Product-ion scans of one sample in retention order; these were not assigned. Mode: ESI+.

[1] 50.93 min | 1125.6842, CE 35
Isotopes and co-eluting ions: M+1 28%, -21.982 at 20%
865.5035 3
950.5454 2
995.4976 4
996.6091 8
1038.8077 3
1039.5415 5
1063.5203 3
1065.6302 3
1066.6678 38
1067.5684 100
1068.5483 3
1097.5298 4
1106.7684 7
1107.5602 27

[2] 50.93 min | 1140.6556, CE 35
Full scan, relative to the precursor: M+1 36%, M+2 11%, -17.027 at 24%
1010.4673 3
1011.4963 5
1053.6365 3
1054.5369 5
1081.5325 58
1082.5005 100
1083.6089 6
1111.5197 2
1112.5956 3
1121.4551 22
1122.4797 43
1123.7734 2

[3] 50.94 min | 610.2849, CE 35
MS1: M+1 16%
174.1290 3
192.1817 3
195.2188 18
224.1797 3
236.1708 8
336.2526 2
365.2149 17
366.2386 5
368.2395 10
369.2233 2
380.1843 3
397.1819 94
398.2259 27
434.2096 3
436.1446 11
448.1230 100
449.1623 27
549.2465 3
577.2207 21
578.2298 10
591.3651 2
592.2078 3

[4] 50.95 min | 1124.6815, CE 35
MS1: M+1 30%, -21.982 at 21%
863.3566 4
864.4299 4
949.5566 2
994.5078 7
995.5305 8
1037.7141 5
1038.6008 6
1065.5597 78
1066.5503 100
1067.6206 5
1095.5718 2
1096.5442 4
1105.5215 18
1106.5371 25

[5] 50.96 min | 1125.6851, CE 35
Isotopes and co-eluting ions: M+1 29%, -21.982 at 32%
864.5039 3
865.4681 3
995.4851 5
996.5002 8
1038.5612 3
1039.6547 5
1063.7294 2
1066.5144 57
1067.5474 100
1068.5927 3
1097.6023 3
1106.5557 13
1107.5774 28

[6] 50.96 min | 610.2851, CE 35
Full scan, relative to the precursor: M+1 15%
192.1420 2
195.1497 18
224.1423 3
236.1815 9
336.2301 3
365.2573 13
366.2455 5
368.2242 10
369.2950 3
397.1898 97
398.2269 23
434.2964 3
436.1318 14
437.2184 3
448.1301 100
449.1819 24
549.0991 4
577.1979 21
578.2286 6
591.2902 2
592.2693 3

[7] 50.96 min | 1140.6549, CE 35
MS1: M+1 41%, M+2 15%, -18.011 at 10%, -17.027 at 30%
1011.5222 6
1054.4951 4
1081.6416 26
1082.5016 100
1083.6255 6
1112.5103 3
1121.6619 7
1122.5204 42
1123.5017 3

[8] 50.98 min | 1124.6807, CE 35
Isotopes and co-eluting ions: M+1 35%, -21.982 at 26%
863.3984 2
864.4298 4
949.5460 2
994.5112 3
995.5530 8
1037.5608 2
1038.5708 6
1065.7008 39
1066.5581 100
1067.6060 7
1096.6089 2
1105.6548 7
1106.5640 25
1107.6440 2

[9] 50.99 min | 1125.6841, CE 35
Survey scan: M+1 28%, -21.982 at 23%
864.3799 2
865.4629 4
995.4578 2
996.4913 9
1039.5901 5
1066.0037 5
1066.8121 19
1067.5836 100
1068.5570 7
1097.6472 3
1106.9288 5
1107.6289 25

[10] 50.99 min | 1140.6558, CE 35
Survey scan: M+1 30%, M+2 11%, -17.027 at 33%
914.4221 2
1010.5044 5
1011.5017 5
1053.5603 5
1054.5092 5
1081.5315 98
1082.5103 100
1083.5566 5
1111.4814 3
1112.5223 3
1121.5067 36
1122.5156 42

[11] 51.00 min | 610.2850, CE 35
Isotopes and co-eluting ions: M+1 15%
174.1110 3
195.1105 17
224.2455 4
236.1740 9
336.2048 2
337.1644 2
365.2089 14
366.2405 4
368.2096 11
369.2753 2
380.2424 3
397.2175 100
398.2395 27
434.1689 3
436.0854 12
437.2214 2
448.1721 100
449.2550 28
549.3753 7
577.1808 22
578.2417 10
592.2039 3

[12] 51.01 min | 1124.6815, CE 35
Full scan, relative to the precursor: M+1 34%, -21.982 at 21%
863.5452 2
864.5966 3
994.5542 4
995.5352 9
1037.6024 2
1038.6034 6
1062.6205 3
1065.7390 52
1066.6152 100
1067.5979 7
1096.5938 4
1105.5823 7
1106.5490 28

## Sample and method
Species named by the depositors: Spinacia oleracea
Acquired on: LTQ-FT (Thermo Fisher Scientific)
Sample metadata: organism: Spinacia oleracea; cultivar: Nihon; tissue: leaf; treatment: no film
Repository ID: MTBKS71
